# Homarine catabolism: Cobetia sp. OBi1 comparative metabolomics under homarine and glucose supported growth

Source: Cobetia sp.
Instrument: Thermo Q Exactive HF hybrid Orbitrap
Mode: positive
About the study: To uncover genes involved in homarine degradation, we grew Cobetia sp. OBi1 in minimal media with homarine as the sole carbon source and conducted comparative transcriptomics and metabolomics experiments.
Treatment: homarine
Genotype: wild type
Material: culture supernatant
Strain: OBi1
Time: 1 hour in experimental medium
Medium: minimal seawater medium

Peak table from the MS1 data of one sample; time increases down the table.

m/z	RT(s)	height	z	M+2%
92.071	584	2.7e4	-	-
152.082	584	2.5e4	-	-
477.206	584	2.3e4	-	-
148.112	587	2.1e4	-	-
148.061	588	2.4e4	-	-
209.154	588	2.3e4	-	-
164.137	588	2.3e4	-	-
145.097	589	4.3e4	-	-
95.050	589	3.3e4	-	-
343.155	589	2.6e4	-	-
227.874	589	2.5e4	-	-
231.044	590	7.5e4	-	-
187.145	591	7.5e4	-	-
185.092	591	4.2e4	-	-
195.088	591	2.0e4	-	-
207.124	591	2.0e4	-	-
80.050	592	2.1e5	-	-
225.073	592	2.6e4	-	-
149.082	592	2.6e4	-	-
188.140	592	2.2e4	-	-
140.107	592	2.2e4	-	-
136.076	592	2.2e4	-	-
266.100	592	2.2e4	-	-
100.113	593	1.5e5	-	-
220.129	593	1.1e5	-	-
202.013	593	5.6e4	-	-
422.145	593	2.4e4	-	-
304.099	593	2.3e4	-	-
240.054	593	2.3e4	-	-
243.040	594	6.9e4	-	-
212.074	594	3.3e4	-	-
123.056	594	2.7e4	-	-
278.066	595	2.4e4	-	-
240.104	595	2.4e4	-	-
160.134	595	2.2e4	-	-
200.979	596	2.5e4	-	-
155.045	596	2.3e4	-	-
413.988	596	2.2e4	-	-
80.050	599	1.7e5	-	-
125.045	599	3.5e4	-	-
210.077	599	2.4e4	-	-
133.061	599	2.3e4	-	-
122.007	600	1.2e5	-	-
147.040	600	2.8e4	-	-
165.064	600	2.6e4	-	-
172.153	602	2.7e4	-	-
106.075	602	2.2e4	-	-
72.082	603	1.7e5	-	-
95.050	603	3.4e4	-	-
230.140	603	2.1e4	-	-
205.061	604	4.2e4	-	-
223.039	604	7.7e4	-	-
94.546	604	6.6e4	-	-
106.053	604	3.1e4	-	-
242.223	604	2.0e4	-	-
118.087	605	1.5e5	-	-
240.065	605	5.1e4	-	-
303.104	605	2.6e4	-	-
238.108	605	2.2e4	-	-
141.066	605	2.1e4	-	-
256.105	605	2.1e4	-	-
143.049	607	9.4e4	-	-
299.943	607	2.5e4	-	-
120.066	609	1.1e5	-	-
102.056	609	2.1e4	-	-
205.069	610	6.2e4	-	-
106.053	610	3.6e4	-	-
195.077	610	2.8e4	-	-
279.996	611	2.6e4	-	-
189.124	612	2.2e4	-	-
118.087	613	1.4e5	-	-
93.058	613	3.0e4	-	-
244.061	613	2.5e4	-	-
134.082	614	3.3e4	-	-
71.061	615	1.8e5	-	-
162.009	616	2.8e4	-	-
206.103	616	2.4e4	-	-
234.070	617	1.1e5	-	-
233.036	617	2.9e4	-	-
140.057	617	2.8e4	-	-
213.087	618	1.8e5	-	-
152.029	618	5.1e4	-	-
171.074	618	5.1e4	-	-
129.041	618	2.8e4	-	-
193.043	618	2.4e4	-	-
147.076	618	2.0e4	-	-
106.087	620	1.9e5	-	-
105.075	620	1.0e5	-	-
174.011	620	2.3e4	-	-
390.115	620	2.3e4	-	-
123.056	620	2.5e4	-	-
138.066	622	2.0e4	-	-
146.081	622	1.1e5	-	-
173.129	622	3.1e4	-	-
230.140	622	2.0e4	-	-
94.546	623	7.6e4	-	-
259.951	623	3.2e4	-	-
128.071	624	3.1e4	-	-
199.006	624	2.3e4	-	-
212.212	626	2.3e4	-	-
252.145	627	7.5e4	-	-
140.037	627	2.2e4	-	-
102.067	628	2.7e4	-	-
261.006	628	2.0e4	-	-
204.124	628	2.0e4	-	-
283.058	628	2.0e4	-	-
318.975	629	3.4e4	-	-
135.056	630	1.5e5	-	-
167.047	630	2.4e4	-	-
71.061	632	1.6e5	-	-
203.139	632	7.8e4	-	-
94.546	632	6.3e4	-	-
106.053	632	3.9e4	-	-
112.072	632	2.4e4	-	-
314.147	632	2.1e4	-	-
376.082	633	4.3e4	-	-
122.027	633	2.3e4	-	-
165.064	633	2.3e4	-	-
226.022	633	2.1e4	-	-
298.163	634	7.9e4	-	-
233.056	634	2.6e4	-	-
218.045	635	8.5e4	-	-
136.059	635	2.9e4	-	-
429.016	635	2.5e4	-	-
240.023	635	2.3e4	-	-
100.040	635	2.2e4	-	-
167.107	636	2.4e4	-	-
242.045	636	2.2e4	-	-
207.073	636	2.1e4	-	-
300.977	637	7.2e4	-	-
122.024	637	5.4e4	-	-
317.942	637	2.7e4	-	-
117.103	637	2.2e4	-	-
141.114	637	2.2e4	-	-
151.087	637	2.1e4	-	-
278.995	638	1.2e5	-	-
141.066	638	1.2e5	-	-
131.082	638	4.2e4	-	-
237.988	638	2.8e4	-	-
383.109	638	2.2e4	-	-
391.961	638	2.0e4	-	-
72.082	639	2.0e5	-	-
112.062	639	8.2e4	-	-
272.970	639	4.6e4	-	-
94.029	639	4.5e4	-	-
177.087	639	3.9e4	-	-
120.056	639	3.0e4	-	-
136.062	639	2.3e4	-	-
77.039	639	2.2e4	-	-
101.060	639	2.1e4	-	-
277.961	639	2.0e4	-	-
80.050	639	1.8e5	-	-
212.074	639	4.8e4	-	-
123.056	639	3.1e4	-	-
179.056	640	2.8e4	-	-
158.081	640	2.0e4	-	-
150.103	640	2.0e4	-	-
346.198	641	2.0e5	1	-
220.070	641	2.3e4	-	-
201.018	641	2.1e4	-	-
110.072	642	1.3e5	-	-
84.058	642	6.1e4	-	-
158.071	642	4.1e4	-	-
73.533	642	3.0e4	-	-
397.399	642	2.6e4	-	-
159.113	642	2.3e4	-	-
72.082	643	1.9e5	-	-
126.103	643	3.0e4	-	-
219.048	643	2.9e4	-	-
101.026	643	2.3e4	-	-
156.077	644	2.0e5	-	-
299.155	644	3.4e4	-	-
132.066	645	3.0e4	-	-
61.068	645	2.1e4	-	-
80.050	646	1.7e5	-	-
244.061	646	3.7e4	-	-
199.094	646	3.0e4	-	-
90.056	647	2.0e5	-	-
112.072	647	7.8e4	-	-
94.042	647	7.1e4	-	-
343.055	647	4.8e4	-	-
271.065	647	2.8e4	-	-
536.166	647	2.3e4	-	-
240.104	647	2.3e4	-	-
194.045	647	2.2e4	-	-
352.017	647	2.0e4	-	-
159.031	647	2.0e4	-	-
141.001	648	1.3e5	-	-
94.546	648	7.8e4	-	-
195.029	648	3.2e4	-	-
65.027	648	2.3e4	-	-
71.050	648	2.1e4	-	-
238.123	649	8.5e4	-	-
98.061	649	2.9e4	-	-
109.102	649	2.2e4	-	-
171.051	649	2.1e4	-	-
197.097	650	2.0e5	-	-
255.087	650	6.6e4	-	-
112.040	651	1.2e5	-	-
196.063	651	5.2e4	-	-
248.136	651	4.4e4	-	-
316.189	651	2.9e4	-	-
283.140	651	2.4e4	-	-
178.123	651	2.3e4	-	-
375.134	651	2.2e4	-	-
161.092	652	1.3e5	-	-
213.074	652	3.6e4	-	-
353.142	652	2.6e4	-	-
170.118	652	2.3e4	-	-
123.081	652	2.2e4	-	-
134.101	652	5.8e4	-	-
355.369	652	2.5e4	-	-
310.045	652	2.4e4	-	-
139.087	652	2.1e4	-	-
144.066	653	9.9e4	-	-
404.077	653	3.5e4	-	-
225.087	653	2.9e4	-	-
134.082	653	2.5e4	-	-
254.053	653	2.5e4	-	-
271.057	653	2.2e4	-	-
128.071	653	2.2e4	-	-
138.103	654	2.4e4	-	-
98.995	654	2.0e4	-	-
94.546	656	6.8e4	-	-
126.078	656	2.4e4	-	-
132.077	657	5.7e4	-	-
187.123	658	6.4e4	-	-
146.081	658	2.8e4	-	-
391.962	658	2.8e4	-	-
280.993	659	2.9e4	-	-
171.077	659	2.7e4	-	-
148.112	659	2.5e4	-	-
231.145	660	3.1e4	-	-
362.965	660	2.6e4	-	-
317.942	660	2.6e4	-	-
359.139	660	2.4e4	-	-
257.975	660	2.2e4	-	-
130.050	661	3.3e4	-	-
303.104	661	2.2e4	-	-
160.074	662	7.0e4	-	-
82.053	662	2.8e4	-	-
73.066	662	2.5e4	-	-
101.026	662	2.4e4	-	-
234.040	662	2.0e4	-	-
113.071	663	9.8e4	-	-
340.084	663	5.0e4	-	-
411.990	663	3.6e4	-	-
183.161	663	2.5e4	-	-
247.166	663	2.1e4	-	-
226.022	663	2.1e4	-	-
217.130	664	8.3e4	-	-
133.061	664	3.1e4	-	-
383.109	664	2.5e4	-	-
238.988	664	2.4e4	-	-
92.071	664	2.5e4	-	-
147.077	665	6.0e4	-	-
242.223	665	2.5e4	-	-
129.066	666	6.9e4	-	-
106.053	666	2.8e4	-	-
128.954	667	4.6e4	-	-
246.243	667	2.5e4	-	-
227.876	667	2.5e4	-	-
95.050	668	4.1e4	-	-
138.066	668	2.3e4	-	-
416.052	669	1.9e5	-	-
375.038	670	1.5e5	1	-
120.066	671	1.2e5	-	-
94.546	672	8.3e4	-	-
415.018	672	7.0e4	-	-
141.047	672	6.1e4	-	-
173.092	672	3.9e4	-	-
352.059	673	6.9e4	-	-
432.030	673	4.2e4	-	-
418.050	673	3.4e4	-	-
453.016	673	2.5e4	-	-
562.022	674	4.6e4	1	38
166.050	674	2.0e4	-	-
431.033	675	7.7e4	-	-
236.074	675	2.3e4	-	-
417.054	676	5.2e4	-	-
143.118	676	2.0e4	-	-
183.040	678	2.7e4	-	-
72.045	678	2.5e4	-	-
314.002	679	2.2e4	-	-
115.095	679	2.2e4	-	-
303.104	679	2.2e4	-	-
239.985	680	2.8e4	-	-
216.096	680	2.5e4	-	-
368.099	681	1.7e5	-	-
146.093	681	1.1e5	-	-
132.102	682	1.5e5	-	-
62.983	682	3.2e4	-	-
124.038	682	2.3e4	-	-
138.103	682	2.2e4	-	-
217.082	684	2.1e5	1	-
118.087	684	1.5e5	-	-
189.087	684	3.5e4	-	-
260.009	684	2.5e4	-	-
140.107	684	2.1e4	-	-
280.078	684	2.0e4	-	-
259.009	685	7.2e4	-	-
151.098	686	2.3e4	-	-
136.062	686	2.3e4	-	-
371.197	687	2.1e4	-	-
94.546	688	7.9e4	-	-
405.921	688	2.1e4	-	-
274.986	688	2.0e4	-	-
81.045	689	1.1e5	-	-
106.050	689	9.5e4	-	-
152.071	690	1.0e5	-	-
90.056	690	1.7e5	-	-
106.087	690	1.5e5	-	-
103.051	690	1.0e5	-	-
130.050	690	8.3e4	-	-
94.546	691	7.3e4	-	-
80.050	692	1.4e5	-	-
117.066	692	1.3e5	-	-
109.102	692	2.1e4	-	-
64.017	693	2.0e5	-	-
347.139	693	1.3e5	1	-
376.082	693	6.7e4	1	-
179.054	693	2.8e4	-	-
207.073	693	2.4e4	-	-
117.103	693	2.3e4	-	-
365.106	694	1.5e5	1	-
536.166	694	2.1e4	-	-
150.103	695	2.1e4	-	-
105.043	696	7.2e4	-	-
180.062	696	3.2e4	-	-
84.045	697	1.8e5	-	-
252.083	697	5.9e4	-	-
233.039	697	3.0e4	-	-
211.057	697	2.5e4	-	-
134.072	697	2.1e4	-	-
175.108	698	8.4e4	-	-
360.151	698	6.6e4	-	-
102.056	698	5.5e4	-	-
158.081	698	4.9e4	-	-
171.077	698	2.5e4	-	-
292.063	698	2.1e4	-	-
158.986	698	2.0e4	-	-
221.089	698	2.0e4	-	-
76.040	699	1.0e5	-	-
219.098	699	2.6e4	-	-
128.082	699	2.1e4	-	-
168.029	700	2.0e4	-	-
234.040	701	2.1e4	-	-
100.113	703	1.3e5	-	-
95.050	703	3.9e4	-	-
141.001	703	1.3e5	-	-
112.062	703	8.2e4	-	-
123.056	703	3.5e4	-	-
393.956	703	3.4e4	-	-
123.008	703	3.1e4	-	-
86.097	703	2.5e4	-	-
118.087	704	1.5e5	-	-
140.005	704	5.4e4	-	-
363.036	705	2.7e4	-	-
173.993	705	2.1e4	-	-
94.546	706	6.6e4	-	-
352.260	706	3.7e4	-	-
80.050	707	1.5e5	-	-
344.015	707	2.2e4	-	-
143.049	709	1.4e5	-	-
136.087	709	2.5e4	-	-
120.056	709	2.4e4	-	-
246.243	709	2.0e4	-	-
302.020	709	2.0e4	-	-
95.050	710	3.4e4	-	-
230.140	710	2.2e4	-	-
102.067	713	2.1e4	-	-
100.076	714	2.0e5	-	-
134.045	714	5.0e4	-	-
121.029	714	2.2e4	-	-
310.045	714	2.1e4	-	-
317.056	716	5.1e4	-	-
117.103	716	2.1e4	-	-
71.061	717	1.6e5	-	-
140.986	718	3.0e4	-	-
261.006	718	3.0e4	-	-
237.001	718	2.0e4	-	-
240.023	719	4.3e4	-	-
176.103	719	3.5e4	-	-
223.987	719	2.8e4	-	-
216.113	720	2.4e4	-	-
241.019	721	4.6e4	-	-
104.108	721	3.8e4	-	-
150.103	722	2.1e4	-	-
94.546	723	8.5e4	-	-
238.989	723	2.6e4	-	-
147.077	723	2.2e4	-	-
267.977	723	2.0e4	-	-
290.975	724	2.9e4	-	-
239.022	725	9.1e4	-	-
437.997	725	3.9e4	-	-
163.033	726	7.1e4	-	-
137.984	726	4.8e4	-	-
186.944	726	3.1e4	-	-
126.103	726	2.5e4	-	-
253.965	726	2.2e4	-	-
